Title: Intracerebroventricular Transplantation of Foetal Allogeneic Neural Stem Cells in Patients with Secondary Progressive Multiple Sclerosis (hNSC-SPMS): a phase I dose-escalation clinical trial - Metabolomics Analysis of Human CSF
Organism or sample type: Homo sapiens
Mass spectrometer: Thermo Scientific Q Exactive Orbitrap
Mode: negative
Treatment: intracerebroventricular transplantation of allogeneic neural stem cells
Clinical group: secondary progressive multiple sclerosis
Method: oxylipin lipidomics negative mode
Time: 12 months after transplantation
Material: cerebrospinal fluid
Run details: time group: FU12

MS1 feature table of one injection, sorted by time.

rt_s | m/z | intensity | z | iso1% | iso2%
307 | 602.089 | 1.5e5 | 1 | 40 | 36
307 | 350.970 | 1.5e5 | 1 | 22 | 18
307 | 418.959 | 1.5e5 | 1 | 35 | 25
307 | 465.056 | 1.4e5 | 1 | 37 | 59
307 | 667.048 | 1.3e5 | 1 | 59 | 37
307 | 699.076 | 1.3e5 | 1 | 59 | 47
307 | 659.027 | 1.2e5 | 1 | 59 | 43
307 | 305.963 | 1.0e5 | - | - | -
307 | 240.063 | 1.0e5 | - | - | -
307 | 731.066 | 9.6e4 | 1 | 63 | 69
307 | 491.090 | 9.6e4 | 1 | 46 | -
307 | 393.017 | 8.5e4 | - | - | -
307 | 306.961 | 7.5e4 | - | - | -
307 | 643.141 | 7.2e4 | 1 | 47 | 29
307 | 581.048 | 5.6e4 | - | - | -
307 | 641.017 | 4.2e4 | 1 | 61 | 54
307 | 533.005 | 3.8e4 | - | - | -
307 | 234.921 | 3.3e4 | - | - | -
307 | 490.998 | 3.1e4 | - | - | -
307 | 563.035 | 2.7e4 | - | - | -
307 | 700.982 | 2.5e4 | 1 | 49 | -
307 | 534.021 | 2.5e4 | - | - | -
307 | 275.971 | 2.5e4 | - | - | -
307 | 395.014 | 2.0e4 | - | - | -
307 | 635.037 | 1.9e5 | 1 | 47 | 72
307 | 645.066 | 1.6e5 | 1 | 63 | 42
307 | 701.427 | 1.1e5 | 1 | 46 | -
307 | 561.057 | 6.0e4 | 1 | 50 | -
307 | 527.021 | 6.0e4 | 1 | 34 | -
307 | 627.109 | 5.0e4 | 1 | 56 | -
307 | 691.398 | 5.0e4 | 1 | 48 | -
307 | 576.998 | 4.6e4 | - | - | -
307 | 582.049 | 3.7e4 | 1 | 57 | -
307 | 639.034 | 3.1e4 | - | - | -
307 | 713.053 | 2.5e4 | - | - | -
307 | 342.960 | 2.4e4 | - | - | -
307 | 615.110 | 2.4e4 | - | - | -
307 | 525.041 | 2.4e4 | - | - | -
307 | 315.058 | 1.4e5 | - | - | -
307 | 647.109 | 1.1e5 | 1 | 55 | 59
307 | 725.323 | 7.6e4 | 1 | 32 | -
307 | 623.126 | 7.1e4 | 1 | 36 | -
307 | 698.287 | 4.3e4 | - | - | -
307 | 611.133 | 3.2e4 | - | - | -
307 | 689.091 | 2.9e4 | 1 | 50 | -
307 | 316.057 | 2.7e4 | - | - | -
307 | 739.338 | 2.7e4 | - | - | -
307 | 701.165 | 2.6e4 | - | - | -
307 | 638.126 | 2.4e4 | - | - | -
307 | 317.055 | 2.4e4 | - | - | -
308 | 795.274 | 2.1e4 | - | - | -
309 | 373.063 | 1.2e5 | - | - | -
309 | 369.141 | 8.7e4 | 1 | 19 | -
309 | 415.147 | 3.6e4 | - | - | -
309 | 257.212 | 2.3e4 | - | - | -
309 | 333.138 | 7.4e4 | - | - | -
309 | 581.241 | 3.0e4 | 1 | 39 | -
309 | 583.256 | 2.3e5 | 1 | 38 | 7
309 | 605.238 | 4.0e4 | 1 | 39 | -
310 | 613.075 | 5.8e4 | 1 | 50 | 37
310 | 553.036 | 3.5e4 | - | - | -
312 | 357.014 | 2.8e5 | 1 | 27 | 17
312 | 431.123 | 5.5e4 | 1 | 34 | -
312 | 573.091 | 3.5e4 | - | - | -
312 | 713.323 | 2.5e4 | - | - | -
312 | 477.370 | 2.4e4 | - | - | -
312 | 597.081 | 2.4e5 | 1 | 56 | 34
312 | 643.086 | 8.4e4 | 1 | 50 | 33
312 | 271.228 | 7.7e4 | 1 | 17 | -
312 | 559.039 | 5.7e4 | 1 | 47 | 69
312 | 433.011 | 5.5e4 | 1 | 29 | -
312 | 569.067 | 5.4e4 | 1 | 40 | -
312 | 633.058 | 3.8e4 | 1 | 60 | 67
312 | 451.023 | 2.7e4 | - | - | -
312 | 103.039 | 8.1e4 | - | - | -
312 | 591.050 | 2.3e4 | - | - | -
312 | 355.286 | 2.1e4 | - | - | -
313 | 224.032 | 5.4e4 | - | - | -
313 | 531.317 | 5.2e4 | 1 | 32 | -
313 | 351.221 | 2.0e4 | - | - | -
314 | 733.137 | 1.5e5 | 1 | 62 | 51
314 | 723.108 | 3.7e4 | 1 | 68 | 92
314 | 687.132 | 2.4e4 | 1 | 53 | 57
315 | 574.091 | 4.4e4 | - | - | -
316 | 300.026 | 2.1e5 | - | - | -
316 | 436.283 | 3.2e4 | - | - | -
316 | 360.010 | 2.4e4 | - | - | -
316 | 520.103 | 5.4e4 | - | - | -
316 | 599.059 | 1.2e5 | - | - | -
316 | 301.005 | 7.6e4 | - | - | -
317 | 239.670 | 2.6e5 | - | - | -
317 | 301.041 | 2.6e5 | - | - | -
317 | 626.168 | 2.5e5 | - | - | -
317 | 164.818 | 2.5e5 | - | - | -
317 | 165.261 | 2.3e5 | - | - | -
317 | 223.677 | 2.2e5 | - | - | -
317 | 224.672 | 2.1e5 | - | - | -
317 | 240.665 | 2.0e5 | - | - | -
317 | 296.512 | 1.6e5 | - | - | -
317 | 150.988 | 1.8e5 | - | - | -
317 | 210.066 | 9.8e4 | - | - | -
318 | 136.047 | 2.8e5 | - | - | -
318 | 321.210 | 2.4e5 | - | - | -
318 | 627.165 | 2.3e5 | - | - | -
318 | 221.049 | 2.2e5 | - | - | -
318 | 164.820 | 1.9e5 | - | - | -
318 | 140.070 | 9.0e4 | - | - | -
318 | 103.039 | 1.8e5 | - | - | -
318 | 127.050 | 1.5e5 | - | - | -
318 | 639.182 | 1.3e5 | - | - | -
318 | 133.068 | 1.2e5 | - | - | -
318 | 436.082 | 1.2e5 | - | - | -
318 | 158.977 | 1.0e5 | - | - | -
318 | 381.054 | 1.0e5 | - | - | -
318 | 167.019 | 1.8e5 | - | - | -
318 | 242.039 | 1.5e5 | - | - | -
318 | 643.140 | 1.2e5 | - | - | -
318 | 265.147 | 9.9e4 | - | - | -
318 | 507.030 | 9.7e4 | - | - | -
318 | 433.066 | 9.5e4 | - | - | -
319 | 509.064 | 2.9e5 | 1 | 44 | -
319 | 607.469 | 1.2e5 | - | - | -
319 | 287.062 | 1.2e5 | - | - | -
319 | 599.114 | 1.7e5 | - | - | -
319 | 449.312 | 1.3e5 | - | - | -
319 | 531.046 | 1.2e5 | - | - | -
319 | 377.003 | 1.2e5 | - | - | -
319 | 391.019 | 1.9e5 | - | - | -
319 | 553.109 | 1.8e5 | - | - | -
319 | 317.080 | 1.6e5 | - | - | -
319 | 577.106 | 9.8e4 | - | - | -
319 | 314.660 | 9.7e4 | - | - | -
319 | 577.068 | 9.3e4 | - | - | -
320 | 567.088 | 3.3e5 | 1 | 53 | 26
320 | 495.049 | 1.3e5 | 1 | 46 | -
320 | 575.071 | 1.1e5 | - | - | -
320 | 595.101 | 9.0e4 | 1 | 49 | -
320 | 517.030 | 6.1e4 | - | - | -
320 | 226.987 | 4.2e4 | - | - | -
320 | 491.089 | 4.2e4 | - | - | -
320 | 120.055 | 4.1e4 | - | - | -
320 | 433.011 | 1.2e5 | - | - | -
320 | 451.022 | 5.9e4 | - | - | -
320 | 171.102 | 5.8e4 | - | - | -
320 | 171.026 | 5.5e4 | - | - | -
320 | 180.972 | 4.8e4 | - | - | -
320 | 435.008 | 3.0e4 | - | - | -
320 | 343.053 | 2.9e4 | - | - | -
321 | 649.088 | 5.5e4 | - | - | -
321 | 157.086 | 3.8e4 | - | - | -
321 | 651.086 | 3.8e4 | - | - | -
321 | 302.023 | 4.1e4 | - | - | -
321 | 732.068 | 3.6e4 | - | - | -
321 | 300.025 | 2.9e5 | - | - | -
321 | 301.023 | 1.8e5 | - | - | -
321 | 222.679 | 1.7e5 | - | - | -
321 | 729.178 | 6.2e4 | 1 | 72 | 67
321 | 210.070 | 2.8e4 | - | - | -
322 | 557.059 | 4.7e4 | - | - | -
322 | 606.378 | 2.9e4 | - | - | -
322 | 447.081 | 2.4e4 | - | - | -
322 | 379.156 | 2.4e4 | - | - | -
322 | 108.044 | 2.4e4 | - | - | -
322 | 166.086 | 2.8e4 | - | - | -
322 | 409.236 | 2.8e4 | - | - | -
322 | 127.086 | 2.2e4 | - | - | -
323 | 600.114 | 5.6e4 | - | - | -
323 | 316.948 | 4.1e4 | - | - | -
323 | 146.922 | 2.9e4 | - | - | -
323 | 128.034 | 2.7e4 | - | - | -
323 | 259.119 | 2.5e4 | - | - | -
323 | 293.179 | 2.2e4 | - | - | -
323 | 747.566 | 2.2e4 | - | - | -
323 | 595.121 | 2.1e4 | - | - | -
323 | 497.294 | 2.1e4 | - | - | -
324 | 509.064 | 2.6e5 | 1 | 32 | -
324 | 531.046 | 1.3e5 | 1 | 29 | 20
324 | 589.087 | 1.2e5 | 1 | 55 | 64
324 | 391.019 | 1.2e5 | 1 | 32 | 20
324 | 553.109 | 7.9e4 | 1 | 58 | 29
324 | 433.066 | 6.1e4 | 1 | 36 | -
324 | 126.055 | 4.8e4 | - | - | -
324 | 437.025 | 4.5e4 | - | - | -
324 | 643.141 | 3.9e4 | 1 | 43 | -
324 | 660.028 | 3.9e4 | - | - | -
324 | 318.980 | 3.0e4 | - | - | -
324 | 525.079 | 2.8e4 | - | - | -
324 | 536.099 | 2.8e4 | - | - | -
324 | 361.027 | 2.6e4 | - | - | -
324 | 537.096 | 2.0e4 | - | - | -
324 | 418.958 | 2.0e5 | 1 | 29 | 23
324 | 713.053 | 1.2e5 | 1 | 49 | 46
324 | 689.092 | 9.4e4 | 1 | 53 | 40
324 | 759.043 | 7.4e4 | 1 | 71 | 49
324 | 662.056 | 4.8e4 | 1 | 59 | 53
324 | 535.098 | 4.6e4 | - | - | -
324 | 661.026 | 3.3e4 | 1 | 44 | -
324 | 453.162 | 2.9e4 | - | - | -
324 | 703.024 | 2.7e4 | 1 | 57 | 75
324 | 657.020 | 2.6e4 | 1 | 57 | -
